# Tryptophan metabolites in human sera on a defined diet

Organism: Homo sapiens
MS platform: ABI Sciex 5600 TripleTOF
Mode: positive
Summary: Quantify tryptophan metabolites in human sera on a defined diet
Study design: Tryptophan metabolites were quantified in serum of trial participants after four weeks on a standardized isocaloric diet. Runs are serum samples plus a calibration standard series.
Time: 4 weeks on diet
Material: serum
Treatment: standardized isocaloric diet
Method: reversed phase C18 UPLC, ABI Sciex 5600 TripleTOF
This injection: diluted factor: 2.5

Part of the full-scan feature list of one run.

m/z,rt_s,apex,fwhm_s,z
291.155,453,1.3e2,18,-
225.280,453,1.2e2,32,-
371.357,453,1.2e2,18,-
104.079,453,1.1e2,21,-
166.103,453,9.2e1,21,-
134.082,453,9.1e1,28,-
171.012,453,9.1e1,60,-
152.086,453,7.3e1,32,-
139.052,453,6.1e1,44,-
157.100,455,5.7e2,9,-
169.138,455,5.4e2,14,-
133.113,455,1.2e2,44,-
221.174,455,6.8e1,21,-
174.095,455,6.1e1,32,-
324.189,458,5.0e2,11,-
362.264,458,3.1e2,11,-
392.332,458,2.0e2,23,-
229.168,458,1.6e2,9,-
239.153,458,1.6e2,18,-
177.104,458,1.3e2,11,-
223.154,458,1.2e2,32,-
171.165,458,1.2e2,39,-
199.153,458,1.1e2,18,-
258.123,458,9.7e1,28,-
267.189,458,8.3e1,11,-
224.093,458,7.6e1,23,-
151.089,460,4.3e2,14,-
257.163,460,4.1e2,25,-
95.092,460,3.7e2,14,-
141.104,460,3.1e2,14,-
339.276,460,2.5e2,21,-
105.078,460,2.3e2,18,-
373.138,460,2.1e2,7,-
123.127,460,1.0e2,41,-
257.274,460,5.9e1,16,-
109.110,462,5.6e2,9,-
155.121,462,5.5e2,9,-
295.181,462,2.8e2,9,-
137.109,462,2.6e2,28,-
245.143,462,2.6e2,18,-
200.096,462,2.1e2,16,-
329.194,462,2.0e2,11,-
163.091,462,2.0e2,11,-
129.080,462,2.0e2,53,-
145.062,462,1.8e2,18,-
225.982,462,1.7e2,16,-
123.062,462,1.6e2,16,-
384.342,462,1.6e2,11,-
155.098,462,1.6e2,18,-
193.103,462,1.5e2,39,-
239.261,462,1.3e2,34,-
349.221,462,1.2e2,32,-
300.250,462,9.5e1,18,-
113.115,462,7.8e1,37,-
86.102,462,5.7e1,53,-
235.156,465,5.7e1,34,-
205.080,467,2.8e2,11,-
98.992,467,1.6e2,14,-
271.293,467,1.2e2,28,-
167.089,467,9.5e1,18,-
110.018,467,9.0e1,51,-
125.974,467,8.7e1,18,-
135.957,467,8.6e1,101,-
197.933,467,6.6e1,14,-
241.168,469,1.6e2,11,-
188.074,469,8.2e1,14,-
96.052,469,6.5e1,57,-
85.000,469,6.2e1,99,-
68.998,469,5.4e1,32,-
224.150,472,5.9e2,7,-
98.969,472,5.7e2,51,-
352.352,472,5.6e2,11,-
220.135,472,4.2e2,21,-
195.931,472,3.7e2,60,-
208.965,472,3.7e2,44,-
194.136,472,3.4e2,37,-
153.106,472,3.1e2,14,-
236.963,472,3.1e2,18,-
156.119,472,3.0e2,9,-
130.061,472,2.9e2,14,-
413.311,472,2.8e2,14,-
221.139,472,2.8e2,11,-
279.189,472,2.8e2,28,-
353.356,472,2.6e2,9,-
229.165,472,2.5e2,16,-
279.124,472,2.4e2,16,-
474.379,472,2.3e2,21,-
127.050,472,2.2e2,21,-
293.172,472,2.1e2,23,-
305.189,472,2.1e2,39,-
209.102,472,2.0e2,9,-
235.122,472,1.9e2,7,-
234.005,472,1.9e2,39,-
94.973,472,1.9e2,34,-
141.002,472,1.7e2,37,-
172.994,472,1.6e2,18,-
251.213,472,1.5e2,11,-
125.110,472,1.5e2,18,-
207.158,472,1.5e2,41,-
253.208,472,1.5e2,11,-
243.909,472,1.4e2,28,-
144.078,472,1.4e2,11,-
449.289,472,1.4e2,14,-
219.121,472,1.3e2,21,-
123.064,472,1.3e2,30,-
147.128,472,1.2e2,21,-
177.144,472,1.2e2,21,-
270.308,472,1.2e2,14,-
290.230,472,1.1e2,14,-
130.096,472,1.0e2,32,-
339.300,472,9.7e1,11,-
170.111,472,9.1e1,16,-
127.087,472,8.9e1,18,-
223.117,472,8.5e1,28,-
155.061,472,7.6e1,9,-
172.009,472,7.5e1,18,-
172.114,472,6.9e1,46,-
239.093,472,6.8e1,28,-
91.512,472,5.9e1,51,-
207.120,472,5.7e1,25,-
166.102,474,5.4e2,9,-
157.137,474,2.2e2,14,-
120.091,474,1.9e2,11,-
121.111,474,1.9e2,9,-
336.171,474,1.6e2,16,-
355.107,474,1.6e2,16,-
261.159,474,1.2e2,18,-
132.014,474,5.4e1,25,-
151.126,476,2.7e2,14,-
253.171,476,2.5e2,16,-
271.182,476,2.4e2,9,-
104.017,476,2.0e2,14,-
177.071,476,1.4e2,9,-
213.130,476,1.2e2,23,-
282.311,476,1.2e2,18,-
102.021,476,1.2e2,57,-
155.018,476,1.0e2,34,-
185.004,476,9.8e1,18,-
375.245,476,9.3e1,18,-
113.068,476,5.7e1,23,-
383.309,481,4.4e2,16,-
335.163,481,4.1e2,69,-
303.167,481,4.0e2,12,-
371.355,481,3.0e2,11,-
190.952,481,2.9e2,30,-
123.109,481,2.2e2,14,-
355.152,481,2.2e2,14,-
211.156,481,1.8e2,9,-
103.964,481,1.4e2,37,-
177.182,481,1.3e2,21,-
315.219,481,9.5e1,21,-
221.177,481,8.8e1,16,-
87.949,481,6.7e1,48,-
155.120,483,2.8e2,16,-
406.298,483,1.7e2,16,-
171.164,483,1.5e2,28,-
109.110,485,3.8e2,11,-
126.971,485,2.6e2,32,-
154.981,485,1.4e2,9,-
262.883,485,1.2e2,14,-
235.118,485,1.0e2,16,-
314.194,485,1.0e2,18,-
175.993,485,8.9e1,60,-
137.144,485,3.9e1,28,-
196.907,485,3.8e1,14,-
227.151,488,2.9e2,21,-
138.991,488,1.2e2,23,-
153.142,490,4.7e2,9,-
213.132,490,4.2e2,18,-
229.239,490,3.5e2,11,-
135.129,490,3.4e2,11,-
313.181,490,3.3e2,11,-
305.190,490,3.3e2,16,-
205.107,490,3.1e2,34,-
181.104,490,2.9e2,14,-
193.141,490,2.7e2,14,-
117.969,490,2.6e2,11,-
238.141,490,2.6e2,14,-
179.124,490,2.3e2,16,-
393.336,490,2.3e2,16,-
209.961,490,2.1e2,14,-
145.968,490,1.8e2,14,-
234.114,490,1.8e2,32,-
184.902,490,1.8e2,9,-
161.111,490,1.7e2,9,-
149.073,490,1.6e2,16,-
107.958,490,1.5e2,39,-
329.225,490,1.4e2,11,-
235.196,490,1.2e2,30,-
270.307,490,1.2e2,11,-
183.121,490,1.2e2,28,-
116.080,490,1.2e2,25,-
191.123,490,1.1e2,34,-
158.132,490,1.1e2,11,-
197.099,490,1.0e2,34,-
93.077,490,9.8e1,39,-
111.126,490,9.2e1,37,-
109.074,490,8.4e1,25,-
82.020,490,7.2e1,30,-
131.961,490,6.7e1,23,-
88.081,490,5.5e1,28,-
177.106,492,1.8e2,9,-
181.140,492,1.4e2,55,-
200.184,492,1.2e2,25,-
413.312,492,1.2e2,32,-
163.126,492,1.0e2,14,-
255.150,492,7.2e1,9,-
125.974,492,6.2e1,32,-
258.912,492,5.9e1,18,-
121.076,492,4.6e1,28,-
115.949,492,4.1e1,16,-
144.998,492,3.7e1,23,-
237.134,495,4.8e2,9,-
281.167,495,1.5e2,32,-
138.140,495,3.9e1,23,-
239.151,497,1.1e2,21,-
97.961,497,6.1e1,18,-
370.398,497,4.9e1,28,-
79.004,497,4.8e1,44,-
444.366,499,1.1e2,16,-
200.096,499,7.7e1,12,-
146.071,499,4.4e1,18,-
86.103,499,3.9e1,23,-
121.111,501,4.8e2,18,-
126.975,501,2.8e2,55,-
303.168,501,1.6e2,7,-
93.077,501,1.5e2,9,-
97.073,501,1.4e2,32,-
427.339,501,1.4e2,18,-
97.108,501,7.7e1,11,-
119.095,501,6.3e1,32,-
230.129,501,6.3e1,23,-
75.049,501,5.1e1,11,-
449.324,504,4.2e2,16,-
278.204,504,2.3e2,16,-
279.150,504,1.8e2,14,-
135.090,504,8.6e1,9,-
186.130,504,6.7e1,11,-
133.041,504,5.7e1,41,-
191.125,506,1.8e2,32,-
157.098,506,6.4e1,16,-
201.131,506,6.0e1,14,-
251.152,511,2.5e2,18,-
309.260,511,1.3e2,18,-
134.082,511,6.4e1,23,-
178.140,511,5.7e1,18,-
144.009,511,4.8e1,37,-
101.948,511,3.5e1,34,-
331.247,513,4.9e2,23,-
125.071,513,4.6e2,11,-
369.391,513,1.8e2,30,-
255.185,513,1.7e2,32,-
223.155,513,1.7e2,16,-
471.372,513,1.5e2,11,-
188.073,513,9.6e1,21,-
155.097,513,8.4e1,28,-
193.179,513,8.0e1,18,-
327.116,513,7.2e1,14,-
257.162,513,6.8e1,16,-
115.062,513,4.7e1,14,-
55.011,515,2.9e2,30,-
130.076,518,1.7e2,9,-
107.094,520,5.6e2,9,-
143.119,520,4.5e2,16,-
193.141,520,3.7e2,14,-
273.198,520,3.6e2,25,1
83.091,520,2.8e2,16,-
271.145,520,1.6e2,32,-
371.357,520,9.2e1,23,-
197.068,520,8.5e1,18,-
271.292,520,8.1e1,37,-
325.197,520,6.9e1,14,-
255.259,520,6.8e1,23,-
83.055,520,6.3e1,37,-
195.158,520,5.0e1,25,-
183.095,522,9.8e1,30,-
127.123,524,5.3e2,9,-
195.119,524,3.4e2,7,-
155.121,524,2.8e2,11,-
163.127,524,1.4e2,11,-
203.126,524,9.1e1,14,-
352.283,524,4.1e1,18,-
185.136,527,4.3e2,16,-
225.134,527,3.9e2,16,-
121.111,527,1.8e2,9,-
186.137,527,1.7e2,14,-
183.120,527,9.6e1,18,-
197.105,527,5.0e1,7,-
153.105,529,4.7e2,9,-
107.094,529,3.7e2,9,-
135.093,529,3.1e2,14,-
139.020,529,2.4e2,7,-
375.277,529,1.8e2,23,-
353.291,529,9.9e1,18,-
101.068,529,6.5e1,32,-
283.182,529,6.3e1,28,-
123.055,529,4.5e1,23,-
126.971,531,2.6e2,21,-
313.186,531,2.2e2,16,-
227.156,531,1.3e2,34,-
179.124,531,1.0e2,14,-
302.175,531,1.0e2,11,-
184.902,531,9.7e1,18,-
263.154,531,9.1e1,18,-
221.104,531,8.1e1,21,-
239.187,531,8.0e1,21,-
223.119,531,7.9e1,16,-
337.201,531,4.6e1,9,-
270.235,534,3.8e2,9,-
61.011,534,1.1e2,34,-
115.084,534,3.9e1,28,-
209.137,536,3.6e2,12,-
277.172,536,2.4e2,21,-
236.964,536,2.2e2,18,-
235.160,536,1.8e2,16,-
203.073,536,1.6e2,120,-
169.138,536,1.3e2,18,-
253.204,536,1.3e2,18,-
147.128,536,1.2e2,18,-
123.127,536,1.1e2,25,-
90.954,536,1.1e2,32,-
224.094,536,1.0e2,32,-
166.103,536,8.1e1,25,-
105.079,536,7.7e1,37,-
223.088,536,7.1e1,21,-
156.124,536,5.9e1,25,-
53.016,538,2.9e2,23,-
299.215,541,1.8e2,11,-
162.013,541,6.5e1,37,-
139.124,543,4.9e2,11,-
69.049,543,2.1e2,41,-
72.941,543,1.6e2,149,-
145.943,545,5.8e2,25,-
293.168,545,5.3e2,11,-
372.145,545,4.7e2,11,-
252.129,545,4.5e2,14,-
115.973,545,4.4e2,23,-
297.201,545,4.3e2,14,-
147.131,545,4.3e2,7,-
130.061,545,3.8e2,11,-
279.187,545,3.7e2,14,-
255.150,545,3.6e2,25,-
110.019,545,3.5e2,11,-
208.964,545,3.4e2,21,-
97.973,545,3.0e2,25,-
172.150,545,2.9e2,14,-
257.165,545,2.9e2,21,-
315.212,545,2.6e2,11,-
215.148,545,2.5e2,71,-
237.135,545,2.4e2,14,-
144.116,545,2.3e2,14,-
181.102,545,2.1e2,30,-
153.141,545,2.0e2,32,-
101.972,545,2.0e2,11,-
141.004,545,1.9e2,18,-
193.102,545,1.9e2,14,-
95.093,545,1.9e2,14,-
100.120,545,1.8e2,21,-
392.335,545,1.8e2,14,-
239.261,545,1.8e2,23,-
128.981,545,1.8e2,14,-
145.062,545,1.6e2,25,-
127.974,545,1.6e2,16,-
144.009,545,1.6e2,14,-
158.168,545,1.5e2,14,-
85.948,545,1.5e2,11,-
221.174,545,1.4e2,23,-
131.978,545,1.4e2,57,-
84.050,545,1.3e2,25,-
137.145,545,1.3e2,14,-
327.116,545,1.3e2,11,-
70.997,545,1.2e2,39,-
157.981,545,1.2e2,44,-
135.957,545,1.1e2,11,-
74.065,545,1.1e2,55,-
167.933,545,1.1e2,67,-
99.052,545,1.1e2,41,-
109.074,545,1.0e2,23,-
104.079,545,8.3e1,14,-
99.957,545,8.1e1,110,-
157.098,545,7.8e1,37,-
128.080,545,7.3e1,16,-
219.162,545,7.2e1,16,-
174.096,545,6.4e1,16,-
113.116,545,6.0e1,25,-
107.959,547,5.0e1,25,-
131.962,547,3.7e1,18,-
97.962,550,1.8e2,25,-
94.973,550,1.6e2,41,-
239.151,550,8.3e1,11,-
238.174,550,7.6e1,18,-
279.150,550,6.4e1,32,-
155.016,550,5.7e1,23,-
165.081,550,5.4e1,30,-
81.943,550,4.8e1,18,-
341.231,552,5.2e2,14,-
195.120,552,1.5e2,28,-
211.118,552,1.2e2,14,-
91.512,552,5.2e1,28,-
89.946,554,5.3e2,23,-
